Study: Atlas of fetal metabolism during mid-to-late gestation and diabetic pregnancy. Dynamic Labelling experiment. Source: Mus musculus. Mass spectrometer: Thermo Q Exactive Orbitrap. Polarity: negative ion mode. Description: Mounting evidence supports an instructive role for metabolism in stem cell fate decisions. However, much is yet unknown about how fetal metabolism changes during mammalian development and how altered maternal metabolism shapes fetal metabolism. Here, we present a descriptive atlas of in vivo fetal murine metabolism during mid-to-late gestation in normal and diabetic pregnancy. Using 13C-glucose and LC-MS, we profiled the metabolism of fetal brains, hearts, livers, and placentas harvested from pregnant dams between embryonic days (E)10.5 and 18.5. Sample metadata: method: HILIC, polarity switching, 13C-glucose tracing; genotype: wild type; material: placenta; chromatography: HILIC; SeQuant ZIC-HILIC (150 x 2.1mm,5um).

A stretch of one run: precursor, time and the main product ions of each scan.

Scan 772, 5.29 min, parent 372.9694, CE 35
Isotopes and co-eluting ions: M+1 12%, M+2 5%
57.0331 = 0.13 / 67.0174 = 0.04 / 83.0125 = 0.05 / 85.0280 = 0.20 / 111.0073 = 0.12 / 129.0179 = 0.83 / 180.9423 = 0.08 / 198.9532 = 1.00 / 216.9639 = 0.37 / 266.9800 = 0.10 / 292.9592 = 0.05

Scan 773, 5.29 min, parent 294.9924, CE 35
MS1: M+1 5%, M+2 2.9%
83.0126 = 0.21 / 111.0073 = 1.00 / 120.9756 = 0.45 / 129.0179 = 0.27 / 138.9862 = 0.90 / 144.9946 = 0.14 / 146.0480 = 0.03 / 155.0144 = 0.96 / 160.9900 = 0.04 / 170.9916 = 0.05 / 188.9846 = 0.36 / 189.0011 = 0.07 / 232.9924 = 0.43 / 251.0012 = 0.03 / 256.3067 = 0.03

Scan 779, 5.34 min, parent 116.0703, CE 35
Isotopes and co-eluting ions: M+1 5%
115.9195 = 0.01 / 116.0703 = 1.00

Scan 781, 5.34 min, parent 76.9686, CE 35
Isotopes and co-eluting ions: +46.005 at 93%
59.9658 = 0.01 / 76.9686 = 1.00

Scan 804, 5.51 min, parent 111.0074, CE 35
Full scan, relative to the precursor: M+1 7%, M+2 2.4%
68.9944 = 1.00 / 69.0331 = 0.12 / 72.0352 = 0.09 / 85.0280 = 0.16

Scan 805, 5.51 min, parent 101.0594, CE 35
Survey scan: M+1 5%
50.4006 = 0.56 / 50.6043 = 0.56 / 59.0124 = 0.86 / 60.4011 = 0.56 / 62.7009 = 0.59 / 73.0281 = 1.00 / 96.6847 = 0.70 / 99.2599 = 0.71

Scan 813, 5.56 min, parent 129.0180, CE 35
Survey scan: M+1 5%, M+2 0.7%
85.0645 = 0.24 / 87.0437 = 1.00 / 87.0550 = 0.26 / 88.0389 = 0.32 / 107.8578 = 0.26

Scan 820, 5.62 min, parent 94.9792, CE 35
76.9686 = 1.00 / 94.9792 = 0.58

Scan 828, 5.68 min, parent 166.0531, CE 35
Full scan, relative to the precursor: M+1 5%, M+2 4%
79.9559 = 0.37 / 80.9637 = 0.05 / 136.0063 = 0.01 / 166.0530 = 1.00

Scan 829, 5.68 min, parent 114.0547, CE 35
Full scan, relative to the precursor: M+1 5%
66.0334 = 0.02 / 86.0234 = 0.01 / 114.0546 = 1.00

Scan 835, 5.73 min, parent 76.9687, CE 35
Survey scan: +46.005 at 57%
59.9658 = 0.01 / 76.9686 = 1.00

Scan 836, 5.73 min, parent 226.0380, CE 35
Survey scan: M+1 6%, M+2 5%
79.9558 = 0.11 / 80.9638 = 0.11 / 136.0058 = 0.04 / 166.0167 = 1.00 / 226.0384 = 0.06

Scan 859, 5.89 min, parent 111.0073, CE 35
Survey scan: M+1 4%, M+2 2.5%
54.0336 = 0.08 / 54.0754 = 0.08 / 68.9943 = 1.00 / 76.9688 = 0.14 / 81.0969 = 0.10 / 82.9834 = 0.11 / 85.0281 = 0.69 / 94.9790 = 0.16

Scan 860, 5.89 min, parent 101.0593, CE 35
59.0123 = 0.80 / 61.7377 = 0.61 / 66.4583 = 0.67 / 73.3710 = 0.77 / 81.3152 = 0.85 / 91.1846 = 1.00

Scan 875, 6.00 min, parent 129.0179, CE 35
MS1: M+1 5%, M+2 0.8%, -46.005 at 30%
55.0173 = 0.04 / 57.0332 = 0.27 / 58.9924 = 0.62 / 67.0175 = 0.90 / 68.9942 = 0.53 / 71.0122 = 0.10 / 83.0123 = 0.03 / 83.0486 = 0.05 / 85.0280 = 1.00 / 99.0075 = 0.06 / 111.0438 = 0.04 / 129.0177 = 0.22

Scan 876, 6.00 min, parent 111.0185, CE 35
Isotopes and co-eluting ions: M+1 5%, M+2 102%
83.0124 = 0.20 / 111.0185 = 1.00

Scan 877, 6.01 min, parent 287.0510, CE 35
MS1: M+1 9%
111.0186 = 1.00

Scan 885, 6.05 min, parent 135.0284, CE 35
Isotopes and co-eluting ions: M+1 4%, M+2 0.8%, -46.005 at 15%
59.0124 = 0.03 / 71.0124 = 0.03 / 72.9917 = 0.15 / 75.0073 = 1.00 / 89.0230 = 0.05 / 117.0180 = 0.09 / 135.0284 = 0.75

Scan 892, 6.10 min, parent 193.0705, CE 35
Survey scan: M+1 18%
71.0124 = 1.00 / 71.0155 = 0.18 / 75.0072 = 0.33 / 111.0049 = 0.22

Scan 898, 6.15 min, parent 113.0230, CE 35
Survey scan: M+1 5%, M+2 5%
51.9221 = 0.05 / 53.0019 = 0.04 / 59.0123 = 0.10 / 68.0654 = 0.05 / 71.0124 = 1.00 / 71.0488 = 0.22 / 87.0073 = 0.19

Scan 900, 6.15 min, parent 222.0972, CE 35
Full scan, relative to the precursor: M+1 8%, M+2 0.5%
57.0331 = 0.08 / 59.0124 = 0.10 / 59.9838 = 0.08 / 60.9917 = 1.00 / 71.0124 = 0.08 / 73.0280 = 0.41 / 87.0073 = 0.04 / 101.0230 = 0.45 / 130.0493 = 0.13

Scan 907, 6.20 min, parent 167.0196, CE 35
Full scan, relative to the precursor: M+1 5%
68.9942 = 0.02 / 69.0079 = 0.03 / 79.9559 = 0.02 / 96.0190 = 0.09 / 97.0028 = 0.02 / 124.0139 = 0.61 / 142.0242 = 0.03 / 167.0198 = 1.00

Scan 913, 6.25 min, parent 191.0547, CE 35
75.9502 = 0.35 / 85.0280 = 1.00 / 89.0229 = 0.88 / 89.9463 = 0.37 / 101.0229 = 0.71 / 127.9995 = 0.43

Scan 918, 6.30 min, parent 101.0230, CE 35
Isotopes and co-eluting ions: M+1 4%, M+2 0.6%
59.0125 = 1.00 / 61.2018 = 0.15 / 64.7536 = 0.16 / 73.8739 = 0.17 / 83.4859 = 0.18

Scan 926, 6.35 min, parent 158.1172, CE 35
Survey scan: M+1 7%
128.0705 = 0.02 / 130.0646 = 0.01 / 158.1173 = 1.00

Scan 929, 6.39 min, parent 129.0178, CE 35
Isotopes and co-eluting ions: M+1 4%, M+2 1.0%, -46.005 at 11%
55.0175 = 0.03 / 57.0332 = 0.33 / 58.9925 = 0.28 / 67.0175 = 1.00 / 68.9943 = 0.20 / 71.0124 = 0.09 / 83.0124 = 0.06 / 85.0281 = 0.22 / 99.0075 = 0.04 / 129.0177 = 0.12

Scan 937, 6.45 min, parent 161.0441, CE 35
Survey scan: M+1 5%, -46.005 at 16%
59.0124 = 0.35 / 71.0124 = 0.54 / 72.9918 = 0.46 / 73.0281 = 0.11 / 83.0126 = 0.11 / 96.9648 = 0.46 / 101.0232 = 0.74 / 103.0021 = 1.00 / 119.0493 = 0.33 / 121.0507 = 0.19

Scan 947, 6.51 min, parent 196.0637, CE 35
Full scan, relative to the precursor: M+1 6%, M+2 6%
59.0125 = 0.01 / 67.0202 = 0.01 / 79.9559 = 0.17 / 80.9637 = 0.04 / 93.9882 = 0.01 / 121.0283 = 0.01 / 124.0061 = 0.03 / 136.0059 = 0.02 / 146.0807 = 0.03 / 152.0371 = 0.06 / 160.8409 = 0.18 / 166.0178 = 0.01 / 166.0528 = 0.02 / 196.0637 = 1.00

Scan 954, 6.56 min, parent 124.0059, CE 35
50.9038 = 0.04 / 79.9560 = 0.41 / 108.0443 = 0.05 / 124.0059 = 1.00

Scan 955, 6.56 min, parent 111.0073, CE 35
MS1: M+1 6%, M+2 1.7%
57.0333 = 0.12 / 68.9943 = 0.90 / 69.0329 = 0.10 / 71.0123 = 0.08 / 72.9915 = 0.12 / 75.0574 = 0.07 / 84.0201 = 0.10 / 85.0281 = 1.00

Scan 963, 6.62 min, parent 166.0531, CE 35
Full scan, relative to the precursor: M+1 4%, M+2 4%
79.9559 = 0.36 / 80.9638 = 0.03 / 166.0530 = 1.00

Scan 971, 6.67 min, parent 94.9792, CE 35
76.9686 = 1.00 / 94.9792 = 0.49

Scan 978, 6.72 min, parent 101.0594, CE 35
58.1138 = 0.91 / 65.2480 = 0.87 / 73.0280 = 1.00 / 73.8967 = 0.92 / 83.3856 = 1.00

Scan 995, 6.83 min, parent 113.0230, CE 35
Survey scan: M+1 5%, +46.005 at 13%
59.0124 = 0.30 / 71.0124 = 0.93 / 71.0488 = 0.43 / 87.0071 = 1.00 / 102.0688 = 0.13

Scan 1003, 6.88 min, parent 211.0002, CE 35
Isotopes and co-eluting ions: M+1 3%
54.0521 = 0.04 / 78.9576 = 1.00 / 96.9681 = 0.11 / 103.1296 = 0.05 / 116.1321 = 0.05 / 138.9786 = 0.09 / 152.9940 = 0.07 / 168.1443 = 0.05

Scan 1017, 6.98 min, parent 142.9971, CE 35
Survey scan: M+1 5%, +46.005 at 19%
59.0124 = 0.07 / 71.0124 = 1.00 / 71.0487 = 0.03 / 72.9916 = 0.05 / 83.0124 = 0.09 / 83.0489 = 0.08 / 85.0087 = 0.05 / 87.0072 = 0.27 / 99.0076 = 0.05 / 101.0593 = 0.16 / 109.0391 = 0.04 / 112.9870 = 0.04 / 115.0022 = 0.67 / 118.0394 = 0.06 / 127.0024 = 0.05 / 127.0497 = 0.12

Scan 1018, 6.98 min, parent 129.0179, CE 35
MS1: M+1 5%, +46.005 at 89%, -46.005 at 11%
53.9247 = 0.05 / 54.9419 = 0.05 / 57.0332 = 0.07 / 59.0124 = 0.08 / 71.0124 = 0.22 / 72.9916 = 0.08 / 73.0282 = 0.16 / 74.0234 = 0.71 / 85.0281 = 0.47 / 85.0391 = 0.09 / 87.0437 = 0.25 / 87.0550 = 1.00 / 88.0389 = 0.39 / 89.0367 = 0.10 / 89.0422 = 0.55 / 101.0230 = 0.06 / 113.0233 = 0.10

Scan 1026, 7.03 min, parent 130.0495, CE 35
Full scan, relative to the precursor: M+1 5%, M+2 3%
53.9294 = 0.32 / 67.0289 = 0.57 / 74.0234 = 0.61 / 86.0315 = 0.44 / 88.0389 = 1.00 / 90.0433 = 0.50 / 91.0289 = 0.99 / 93.0232 = 0.43 / 93.9552 = 0.39 / 105.0447 = 0.40

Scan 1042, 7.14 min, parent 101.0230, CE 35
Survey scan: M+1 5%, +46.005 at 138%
54.2347 = 0.85 / 59.0124 = 1.00 / 73.0280 = 0.99 / 80.9006 = 0.94

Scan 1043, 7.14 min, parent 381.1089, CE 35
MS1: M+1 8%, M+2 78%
79.9558 = 0.04 / 124.0060 = 1.00

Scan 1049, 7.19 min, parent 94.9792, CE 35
76.9686 = 1.00 / 94.9792 = 0.51

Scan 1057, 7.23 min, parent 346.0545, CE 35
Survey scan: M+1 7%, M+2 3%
78.9576 = 1.00 / 96.9682 = 0.34 / 134.0458 = 0.15 / 150.9787 = 0.05 / 346.0550 = 0.04

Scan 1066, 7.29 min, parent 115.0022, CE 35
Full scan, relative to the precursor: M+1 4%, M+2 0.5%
59.0125 = 0.05 / 87.0073 = 1.00

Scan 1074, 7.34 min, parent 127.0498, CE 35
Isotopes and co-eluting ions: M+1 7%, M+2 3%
57.0332 = 0.39 / 58.9925 = 0.86 / 67.0175 = 1.00 / 68.9942 = 0.77 / 71.0124 = 0.19 / 72.9917 = 0.14 / 73.0281 = 0.08 / 74.8819 = 0.04 / 83.0125 = 0.23 / 85.0280 = 0.31 / 87.0076 = 0.07 / 99.0071 = 0.09 / 106.9383 = 0.05 / 111.0073 = 0.17

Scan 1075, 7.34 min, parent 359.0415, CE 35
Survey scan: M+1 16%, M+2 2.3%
61.0089 = 0.03 / 83.0125 = 0.18 / 85.0280 = 0.07 / 95.0124 = 0.21 / 101.0402 = 0.03 / 111.0073 = 0.08 / 113.0228 = 0.06 / 115.0021 = 0.09 / 139.0021 = 0.25 / 139.0193 = 0.05 / 157.0129 = 0.05 / 175.0236 = 0.16 / 201.0200 = 1.00 / 219.0306 = 0.03 / 359.0422 = 0.04

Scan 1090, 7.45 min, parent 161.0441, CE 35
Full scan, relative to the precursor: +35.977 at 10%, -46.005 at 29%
76.0575 = 0.16 / 91.0294 = 0.13 / 96.9647 = 1.00 / 101.0229 = 0.24

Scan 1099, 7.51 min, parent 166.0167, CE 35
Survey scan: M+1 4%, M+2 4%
68.9943 = 0.21 / 79.9559 = 1.00 / 80.9559 = 0.15 / 80.9638 = 0.61 / 81.9633 = 0.10 / 100.0389 = 0.04 / 127.0498 = 0.11 / 128.0339 = 0.06 / 136.0059 = 0.09 / 137.0100 = 0.25 / 150.0160 = 0.18

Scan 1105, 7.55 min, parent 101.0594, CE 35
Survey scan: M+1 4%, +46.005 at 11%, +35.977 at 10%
51.3038 = 0.55 / 56.5448 = 0.49 / 57.0332 = 0.86 / 59.0124 = 1.00 / 60.0220 = 0.53 / 67.1174 = 0.60 / 91.1656 = 0.56 / 91.1853 = 0.72

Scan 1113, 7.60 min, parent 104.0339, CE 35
60.0076 = 0.03 / 72.0077 = 1.00 / 74.0234 = 0.91 / 104.0339 = 0.63

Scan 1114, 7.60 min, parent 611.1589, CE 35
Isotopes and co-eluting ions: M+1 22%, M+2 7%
166.0167 = 1.00 / 286.0597 = 0.05

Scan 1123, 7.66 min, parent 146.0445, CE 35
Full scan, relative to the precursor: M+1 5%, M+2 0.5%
102.0546 = 1.00 / 128.0339 = 0.51 / 146.0445 = 0.41

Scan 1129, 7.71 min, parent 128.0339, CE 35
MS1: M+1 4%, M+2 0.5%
79.9557 = 0.01 / 82.0284 = 0.03 / 128.0340 = 1.00

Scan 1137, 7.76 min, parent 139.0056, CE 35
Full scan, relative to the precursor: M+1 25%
73.0281 = 0.53 / 78.9576 = 1.00 / 79.9561 = 0.06 / 114.8725 = 0.05

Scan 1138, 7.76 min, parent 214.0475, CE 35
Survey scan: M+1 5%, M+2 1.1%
78.9576 = 0.68 / 140.0104 = 1.00 / 152.9944 = 0.24 / 214.0475 = 0.34

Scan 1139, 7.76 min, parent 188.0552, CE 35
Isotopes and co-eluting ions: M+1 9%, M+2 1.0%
58.0284 = 0.06 / 59.0125 = 0.31 / 70.0286 = 0.04 / 82.0648 = 0.05 / 100.0387 = 0.07 / 100.0754 = 0.33 / 102.0547 = 1.00 / 126.0548 = 0.22 / 128.0340 = 0.99 / 144.0652 = 0.50 / 146.0443 = 0.15 / 170.0445 = 0.26 / 188.0553 = 0.24

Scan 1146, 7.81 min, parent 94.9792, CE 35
76.9687 = 1.00 / 94.9793 = 0.53

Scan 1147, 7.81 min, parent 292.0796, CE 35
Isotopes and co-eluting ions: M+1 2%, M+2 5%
79.9558 = 0.07 / 80.9638 = 0.08 / 124.0060 = 0.06 / 137.0094 = 0.03 / 168.0234 = 1.00

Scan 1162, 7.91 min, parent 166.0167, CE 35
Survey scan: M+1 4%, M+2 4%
68.9943 = 0.25 / 79.9559 = 1.00 / 80.9559 = 0.12 / 80.9638 = 0.56 / 81.9633 = 0.10 / 124.0064 = 0.05 / 125.0099 = 0.06 / 136.0063 = 0.10 / 137.0101 = 0.25

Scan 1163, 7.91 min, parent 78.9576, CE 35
62.9626 = 0.01 / 78.9576 = 1.00

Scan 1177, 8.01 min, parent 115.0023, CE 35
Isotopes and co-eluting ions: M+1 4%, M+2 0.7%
71.0124 = 1.00 / 72.0159 = 0.07 / 87.0072 = 0.06 / 115.0022 = 0.17

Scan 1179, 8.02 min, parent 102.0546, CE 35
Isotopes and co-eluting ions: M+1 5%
53.8918 = 0.05 / 72.0076 = 1.00 / 74.0233 = 0.91 / 97.9484 = 0.06

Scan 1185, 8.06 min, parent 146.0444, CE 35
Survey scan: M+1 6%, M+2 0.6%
102.0546 = 1.00 / 128.0339 = 0.51 / 146.0445 = 0.42

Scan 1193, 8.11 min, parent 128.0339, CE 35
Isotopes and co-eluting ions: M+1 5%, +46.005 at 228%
82.0285 = 0.02 / 128.0339 = 1.00

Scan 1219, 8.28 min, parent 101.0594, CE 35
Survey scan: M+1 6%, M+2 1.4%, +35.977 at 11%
59.0125 = 1.00 / 61.8941 = 0.71 / 67.9207 = 0.86 / 72.9794 = 0.81 / 81.0087 = 0.99

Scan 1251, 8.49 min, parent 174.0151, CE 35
69.0331 = 0.09 / 71.0124 = 0.12 / 78.9576 = 1.00 / 85.0281 = 0.05 / 87.0072 = 0.87 / 113.0227 = 0.08 / 115.0021 = 0.18 / 156.9425 = 0.08

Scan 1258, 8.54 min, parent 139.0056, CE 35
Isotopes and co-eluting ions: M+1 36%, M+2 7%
73.0280 = 0.06 / 78.9576 = 1.00

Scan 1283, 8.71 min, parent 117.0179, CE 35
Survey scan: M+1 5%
73.0281 = 1.00 / 99.0074 = 0.10 / 117.0180 = 0.26

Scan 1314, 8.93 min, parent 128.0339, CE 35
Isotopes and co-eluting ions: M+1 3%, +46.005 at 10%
79.9558 = 0.09 / 82.0284 = 0.06 / 122.9672 = 0.03 / 128.0339 = 1.00

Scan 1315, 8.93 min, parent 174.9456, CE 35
78.9576 = 1.00 / 158.9241 = 0.28

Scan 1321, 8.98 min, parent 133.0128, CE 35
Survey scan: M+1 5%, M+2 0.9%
71.0124 = 0.42 / 72.9917 = 0.09 / 89.0230 = 0.07 / 115.0022 = 1.00 / 133.0128 = 0.40

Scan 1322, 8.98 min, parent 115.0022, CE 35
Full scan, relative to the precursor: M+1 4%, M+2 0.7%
71.0124 = 1.00 / 115.0022 = 0.14

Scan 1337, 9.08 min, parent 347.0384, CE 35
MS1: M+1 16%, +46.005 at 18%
55.0143 = 0.03 / 78.9577 = 1.00 / 96.9682 = 0.58 / 103.9604 = 0.04 / 135.0300 = 0.21 / 150.9784 = 0.07 / 174.8653 = 0.04 / 207.8652 = 0.04 / 211.0003 = 0.05 / 347.0400 = 0.05

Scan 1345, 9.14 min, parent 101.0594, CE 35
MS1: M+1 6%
56.1650 = 0.72 / 59.0126 = 1.00 / 67.6537 = 0.65 / 78.1074 = 0.68 / 78.5997 = 0.64

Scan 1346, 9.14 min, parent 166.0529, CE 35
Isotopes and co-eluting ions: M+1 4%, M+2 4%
79.9559 = 0.35 / 80.9638 = 0.04 / 166.0531 = 1.00
